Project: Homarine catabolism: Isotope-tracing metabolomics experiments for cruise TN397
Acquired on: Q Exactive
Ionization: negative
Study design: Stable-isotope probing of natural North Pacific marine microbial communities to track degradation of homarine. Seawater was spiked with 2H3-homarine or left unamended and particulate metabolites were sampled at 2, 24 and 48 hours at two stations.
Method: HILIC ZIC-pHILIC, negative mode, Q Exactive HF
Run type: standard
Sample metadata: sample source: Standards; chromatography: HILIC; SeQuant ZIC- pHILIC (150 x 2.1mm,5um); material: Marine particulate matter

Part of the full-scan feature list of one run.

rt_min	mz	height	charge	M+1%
18.42	203.0571	5.1e4	-	-
18.44	210.0593	1.4e5	-	-
18.44	82.9598	6.8e4	-	-
18.44	256.9467	6.3e4	-	-
18.44	157.0114	5.5e4	-	-
18.44	108.0444	5.2e4	-	-
18.45	84.0273	1.1e5	-	-
18.47	214.0797	8.3e4	-	-
18.47	125.0711	5.5e4	-	-
18.48	129.0297	1.1e5	-	-
18.48	149.0348	6.1e4	-	-
18.48	114.0551	4.5e4	-	-
18.50	116.9275	4.5e5	-	-
18.50	112.9845	5.8e4	-	-
18.50	185.0464	5.5e4	-	-
18.50	135.0384	3.7e4	-	-
18.51	137.0711	4.5e4	-	-
18.53	61.0270	8.9e4	-	-
18.53	165.0408	5.7e4	-	-
18.53	61.0054	5.4e4	-	-
18.53	99.0553	4.9e4	-	-
18.53	168.0408	4.1e4	-	-
18.54	153.0298	4.1e4	-	-
18.56	156.9423	6.2e4	-	-
18.59	61.1153	2.6e5	-	-
18.59	141.0296	5.7e4	-	-
18.59	89.9797	4.6e4	-	-
18.61	61.0012	3.9e5	-	-
18.61	93.0002	6.4e4	-	-
18.62	93.0335	3.0e5	-	-
18.65	205.1595	5.6e4	-	-
18.65	66.0166	5.4e4	-	-
18.65	147.0556	5.1e4	-	-
18.65	208.9496	4.7e4	-	-
18.67	229.0843	5.8e4	-	-
18.67	222.9297	5.7e4	-	-
18.67	149.0542	5.3e4	-	-
18.67	112.0506	4.5e4	-	-
18.68	97.0396	4.4e5	-	-
18.68	159.0305	8.9e4	-	-
18.68	61.0030	8.8e4	-	-
18.68	176.0460	6.5e4	-	-
18.68	176.0572	6.3e4	-	-
18.68	141.0660	4.6e4	-	-
18.68	213.0874	4.2e4	-	-
18.68	243.0999	3.8e4	-	-
18.70	119.0241	2.0e5	-	-
18.70	117.0198	1.2e5	-	-
18.70	61.0271	9.5e4	-	-
18.70	143.0355	8.1e4	-	-
18.70	93.0196	6.8e4	-	-
18.70	155.0355	4.9e4	-	-
18.70	61.0061	4.6e4	-	-
18.70	108.0323	4.0e4	-	-
18.71	158.0465	9.9e4	-	-
18.71	172.0510	7.7e4	-	-
18.71	211.0735	6.9e4	-	-
18.71	135.0384	5.1e4	-	-
18.71	112.0030	4.3e4	-	-
18.71	121.0033	3.9e4	-	-
18.73	146.0464	5.2e4	-	-
18.73	121.0591	4.5e4	-	-
18.73	164.0571	3.9e4	-	-
18.75	185.0463	4.2e4	-	-
18.78	207.0884	4.3e4	-	-
18.78	174.9407	4.1e4	-	-
18.78	96.0318	3.8e4	-	-
18.79	177.0411	6.2e4	-	-
18.79	260.8613	4.9e4	-	-
18.81	124.0390	3.9e4	-	-
18.82	138.9313	1.5e5	-	-
18.82	78.9579	1.2e5	-	-
18.84	168.0771	3.9e4	-	-
18.85	124.0141	5.0e4	-	-
18.87	164.0652	4.2e4	-	-
18.88	153.0298	5.2e4	-	-
18.90	96.0193	7.2e4	-	-
18.90	149.0541	5.9e4	-	-
18.90	84.0444	5.4e4	-	-
18.91	127.0140	4.2e4	-	-
18.95	61.0175	3.1e5	-	-
18.95	119.0241	2.2e5	-	-
18.95	202.0731	1.8e5	-	-
18.95	184.0623	1.2e5	-	-
18.95	107.0369	1.1e5	-	-
18.95	155.0355	8.4e4	-	-
18.95	158.0352	8.2e4	-	-
18.95	213.0882	5.9e4	-	-
18.95	96.0444	5.6e4	-	-
18.95	229.0845	5.5e4	-	-
18.95	199.0735	5.4e4	-	-
18.95	232.0839	4.9e4	-	-
18.95	226.0735	4.5e4	-	-
18.95	160.0702	3.8e4	-	-
18.96	190.0618	5.3e4	-	-
18.96	149.9619	5.2e4	-	-
18.98	101.0233	4.0e5	-	-
18.98	61.0012	3.7e5	-	-
18.98	135.9818	3.9e4	-	-
18.99	115.0058	5.3e4	-	-
18.99	256.9467	4.4e4	-	-
18.99	207.9530	4.3e4	-	-
18.99	66.0166	4.2e4	-	-
19.02	228.0699	4.8e4	-	-
19.02	123.0667	4.7e4	-	-
19.04	68.0242	6.6e4	-	-
19.04	114.0550	6.4e4	-	-
19.04	92.0130	5.7e4	-	-
19.04	117.0911	4.8e4	-	-
19.04	219.0884	4.7e4	-	-
19.04	139.0616	4.0e4	-	-
19.08	80.0242	7.3e4	-	-
19.08	226.8761	3.9e4	-	-
19.08	165.0409	3.8e4	-	-
19.12	116.9275	4.5e5	-	-
19.13	168.0409	4.8e4	-	-
19.13	109.0509	4.6e4	-	-
19.13	108.0323	3.9e4	-	-
19.15	148.0620	5.2e4	-	-
19.16	241.0844	4.5e4	-	-
19.18	99.0440	4.1e4	-	-
19.19	107.0433	4.6e5	-	-
19.19	168.0772	5.6e4	-	-
19.19	109.0032	5.5e4	-	-
19.19	122.0714	4.9e4	-	-
19.19	176.0572	4.6e4	-	-
19.19	137.0711	3.7e4	-	-
19.22	207.0884	5.0e4	-	-
19.22	119.0434	4.7e4	-	-
19.22	83.0320	4.4e4	-	-
19.22	83.0433	4.2e4	-	-
19.25	100.9845	2.7e5	-	-
19.25	80.9157	1.7e5	-	-
19.25	140.9647	1.7e5	-	-
19.25	112.9845	1.5e5	-	-
19.25	136.9391	8.3e4	-	-
19.25	134.8937	6.6e4	-	-
19.25	141.0660	4.9e4	-	-
19.27	102.0549	5.1e4	-	-
19.27	217.0728	4.9e4	-	-
19.27	114.0551	4.5e4	-	-
19.29	161.0462	1.9e5	-	-
19.29	137.0347	1.9e5	-	-
19.29	127.0503	1.3e5	-	-
19.29	160.0622	1.3e5	-	-
19.29	117.0198	1.0e5	-	-
19.29	149.0348	6.3e4	-	-
19.29	283.2646	5.6e4	-	-
19.29	139.0616	4.5e4	-	-
19.29	170.0466	4.1e4	-	-
19.30	243.0999	5.4e4	-	-
19.30	68.0242	4.9e4	-	-
19.30	99.0077	4.8e4	-	-
19.30	199.0736	4.4e4	-	-
19.30	153.0297	4.1e4	-	-
19.30	153.0661	4.0e4	-	-
19.32	230.1048	5.2e4	-	-
19.35	167.0569	5.1e4	-	-
19.35	80.0242	4.7e4	-	-
19.35	109.0508	3.9e4	-	-
19.36	98.9657	2.2e5	-	-
19.36	118.9411	1.2e5	-	-
19.36	108.0386	1.0e5	-	-
19.36	78.9177	1.0e5	-	-
19.36	80.0106	8.3e4	-	-
19.36	156.9424	7.3e4	-	-
19.36	144.9746	6.1e4	-	-
19.36	93.0003	5.3e4	-	-
19.36	112.0506	4.9e4	-	-
19.38	158.0716	6.6e4	-	-
19.38	121.0591	5.9e4	-	-
19.38	124.0160	5.3e4	-	-
19.38	229.0844	5.3e4	-	-
19.38	137.0712	5.1e4	-	-
19.40	61.0043	7.2e4	-	-
19.40	155.0454	4.7e4	-	-
19.41	117.0448	7.2e4	-	-
19.41	157.0114	5.2e4	-	-
19.43	76.9902	4.4e5	-	-
19.43	214.0807	8.3e4	-	-
19.43	102.9876	5.8e4	-	-
19.43	188.0937	4.7e4	-	-
19.44	91.0307	4.8e4	-	-
19.44	88.0393	4.0e4	-	-
19.47	256.9467	4.4e4	-	-
19.49	61.0011	4.4e5	-	-
19.49	213.0735	7.9e4	-	-
19.49	204.0888	6.7e4	-	-
19.49	228.0698	6.1e4	-	-
19.49	114.0551	4.9e4	-	-
19.49	93.0197	4.7e4	-	-
19.50	107.0369	8.4e4	-	-
19.50	194.9055	5.4e4	-	-
19.50	103.0292	3.9e4	-	-
19.52	283.2647	5.1e4	-	-
19.58	82.0481	3.8e4	-	-
19.61	135.9442	4.5e5	-	-
19.61	61.0172	4.3e5	-	-
19.61	109.9410	9.4e4	-	-
19.61	214.0808	7.5e4	-	-
19.61	171.1384	5.2e4	-	-
19.61	222.9298	4.4e4	-	-
19.61	230.1048	4.0e4	-	-
19.63	85.0032	6.8e4	-	-
19.63	132.0387	3.8e4	-	-
19.64	61.0174	4.4e5	-	-
19.64	93.0447	7.6e4	-	-
19.64	207.0886	5.6e4	-	-
19.64	96.0444	5.2e4	-	-
19.64	118.0037	5.0e4	-	-
19.64	99.0553	4.8e4	-	-
19.64	108.0323	4.5e4	-	-
19.64	136.0143	4.3e4	-	-
19.64	219.0884	4.1e4	-	-
19.64	112.0506	3.9e4	-	-
19.66	84.0444	6.8e4	-	-
19.67	137.9397	1.8e5	-	-
19.67	133.9842	1.7e5	-	-
19.69	139.9373	4.9e4	-	-
19.69	155.0355	4.8e4	-	-
19.71	115.0058	5.4e4	-	-
19.72	167.0569	4.2e4	-	-
19.80	61.9982	1.0e5	-	-
19.80	61.0037	7.4e4	-	-
19.80	91.0389	5.4e4	-	-
19.80	125.0711	4.5e4	-	-
19.81	156.9424	5.9e4	-	-
19.83	93.0194	5.2e4	-	-
19.84	131.0435	4.8e4	-	-
19.84	136.0143	4.5e4	-	-
19.86	214.0814	7.4e4	-	-
19.86	61.0368	7.2e4	-	-
19.86	126.0186	5.2e4	-	-
19.86	241.0844	5.2e4	-	-
19.86	177.0412	5.0e4	-	-
19.86	93.0003	4.8e4	-	-
19.86	255.1002	4.4e4	-	-
19.86	146.0463	4.2e4	-	-
19.88	159.0669	3.6e5	-	-
19.88	160.0622	1.1e5	-	-
19.88	124.0148	6.5e4	-	-
19.88	118.0037	5.0e4	-	-
19.88	217.0729	4.8e4	-	-
19.88	228.0698	4.3e4	-	-
19.89	146.0352	1.9e5	-	-
19.89	146.0715	1.6e5	-	-
19.89	161.0826	9.8e4	-	-
19.89	199.0621	6.8e4	-	-
19.89	172.0510	6.0e4	-	-
19.89	229.0844	5.7e4	-	-
19.89	89.9797	5.2e4	-	-
19.89	153.0297	5.2e4	-	-
19.89	185.0463	4.8e4	-	-
19.89	203.0571	4.8e4	-	-
19.89	114.0551	4.6e4	-	-
19.89	220.0838	4.6e4	-	-
19.89	144.0197	4.2e4	-	-
19.89	239.1055	3.9e4	-	-
19.89	119.0434	3.8e4	-	-
19.91	137.0348	1.9e5	-	-
19.91	148.0621	6.4e4	-	-
19.91	200.0574	6.1e4	-	-
19.91	176.0824	6.1e4	-	-
19.91	69.0163	4.9e4	-	-
19.92	107.0369	8.4e4	-	-
19.92	176.0655	4.1e4	-	-
19.94	61.0086	5.9e4	-	-
19.94	127.0140	4.6e4	-	-
19.94	283.2647	3.9e4	-	-
19.95	61.0271	8.9e4	-	-
19.95	168.0409	4.0e4	-	-
19.95	165.0409	3.9e4	-	-
19.97	61.0023	2.2e5	-	-
19.97	112.0142	4.7e4	-	-
19.98	182.0565	4.4e4	-	-
19.98	193.9729	4.2e4	-	-
20.01	171.1384	5.7e4	-	-
20.01	222.9298	4.6e4	-	-
20.01	164.9388	4.5e4	-	-
20.01	174.9406	4.1e4	-	-
20.01	109.0033	4.0e4	-	-
20.01	135.0384	3.8e4	-	-
20.03	213.0736	7.3e4	-	-
20.03	80.0242	4.0e4	-	-
20.03	207.9529	3.8e4	-	-
20.05	137.0541	4.9e4	-	-
20.05	99.0553	4.3e4	-	-
20.05	164.0571	4.1e4	-	-
20.08	68.0242	5.4e4	-	-
20.11	61.0359	1.1e5	-	-
20.11	69.0163	4.9e4	-	-
20.12	124.0393	4.2e4	-	-
20.14	162.0302	5.2e4	-	-
20.14	238.8919	4.4e4	-	-
20.15	107.0240	4.2e5	-	-
20.15	122.0714	6.2e4	-	-
20.15	141.0661	5.3e4	-	-
20.15	114.0551	5.0e4	-	-
20.15	102.0186	4.3e4	-	-
20.17	112.0030	5.2e4	-	-
20.17	203.0570	5.1e4	-	-
20.17	226.0734	4.3e4	-	-
20.20	194.9056	4.0e4	-	-
20.22	61.0015	1.6e5	-	-
20.22	91.0307	4.5e4	-	-
20.22	164.9387	4.0e4	-	-
20.23	125.0711	4.3e4	-	-
20.25	214.0813	7.4e4	-	-
20.25	196.0625	5.0e4	-	-
20.25	121.0591	4.4e4	-	-
20.26	190.0617	5.8e4	-	-
20.26	136.0143	4.4e4	-	-
20.26	165.0410	3.8e4	-	-
20.28	61.9981	8.8e4	-	-
20.28	80.0242	5.0e4	-	-
20.29	207.0884	4.6e4	-	-
20.32	217.0729	5.1e4	-	-
20.34	66.0166	6.3e4	-	-
20.34	61.0431	4.7e4	-	-
20.35	157.0114	5.2e4	-	-
20.35	124.0587	4.8e4	-	-
20.35	131.0435	4.1e4	-	-
20.35	91.0389	3.9e4	-	-
20.37	61.0086	6.9e4	-	-
20.37	134.0463	4.4e4	-	-
20.37	102.0186	4.1e4	-	-
20.40	283.2646	4.0e4	-	-
20.42	263.9120	4.1e4	-	-
20.43	96.9590	3.4e5	-	-
20.43	61.0044	8.4e4	-	-
20.43	148.0621	6.0e4	-	-
20.43	156.9424	4.5e4	-	-
20.45	80.0242	5.5e4	-	-
20.46	153.0298	5.5e4	-	-
20.46	207.9530	4.7e4	-	-
20.46	118.0036	4.7e4	-	-
20.48	232.0839	4.4e4	-	-
20.49	164.0652	4.4e4	-	-
20.51	256.9467	4.2e4	-	-
20.52	212.2361	3.9e4	-	-
20.54	167.0568	5.8e4	-	-
20.54	164.0572	5.4e4	-	-
20.54	93.0003	4.6e4	-	-
20.54	96.0318	4.1e4	-	-
20.56	204.0887	6.1e4	-	-
20.57	228.0698	5.2e4	-	-
20.59	171.1384	5.9e4	-	-
20.59	124.0135	4.6e4	-	-
20.59	117.9277	4.0e4	-	-
20.59	185.0462	3.9e4	-	-
20.59	146.0465	3.9e4	-	-
20.60	98.0237	4.2e5	-	-
20.60	107.0369	8.7e4	-	-
20.60	121.0589	6.0e4	-	-
20.60	66.0166	6.0e4	-	-
20.60	112.0506	5.9e4	-	-
20.60	93.0194	5.2e4	-	-
20.60	155.0455	5.2e4	-	-
20.60	68.0243	4.9e4	-	-
20.60	199.0735	4.9e4	-	-
20.60	217.0728	4.4e4	-	-
20.60	229.0845	4.0e4	-	-
20.60	181.0726	3.9e4	-	-
20.62	127.0140	4.1e4	-	-
20.69	207.9530	4.5e4	-	-
20.71	164.0653	5.5e4	-	-
20.71	132.0387	4.8e4	-	-
20.71	124.0131	4.4e4	-	-
20.71	255.1001	4.2e4	-	-
20.73	61.9982	1.1e5	-	-
20.74	256.9468	4.6e4	-	-
20.74	122.0714	4.5e4	-	-
20.76	61.0174	3.6e5	-	-
20.76	99.0077	5.9e4	-	-
20.77	124.0507	4.4e5	-	-
20.77	96.0556	2.1e5	-	-
20.77	140.0457	1.9e5	-	-
20.77	126.0186	5.5e4	-	-
20.79	213.0736	7.3e4	-	-
20.80	61.1154	2.7e5	-	-
20.80	93.0003	5.1e4	-	-
20.82	160.0621	1.3e5	-	-
20.82	174.0780	9.2e4	-	-
20.82	214.0801	7.4e4	-	-
20.82	147.0556	7.3e4	-	-
20.82	155.0356	6.2e4	-	-
20.82	232.0840	5.1e4	-	-
20.82	168.0772	4.7e4	-	-
20.82	182.0566	4.1e4	-	-
20.82	213.0877	4.1e4	-	-
20.82	96.0318	3.9e4	-	-
20.83	205.0728	9.4e4	-	-
20.85	107.0369	8.3e4	-	-
20.85	112.0030	5.5e4	-	-
20.85	69.0163	5.0e4	-	-
20.85	283.2648	4.6e4	-	-
20.86	61.0368	6.7e4	-	-
20.88	113.0234	4.2e4	-	-
20.90	61.0013	3.6e5	-	-
20.93	93.0003	4.8e4	-	-
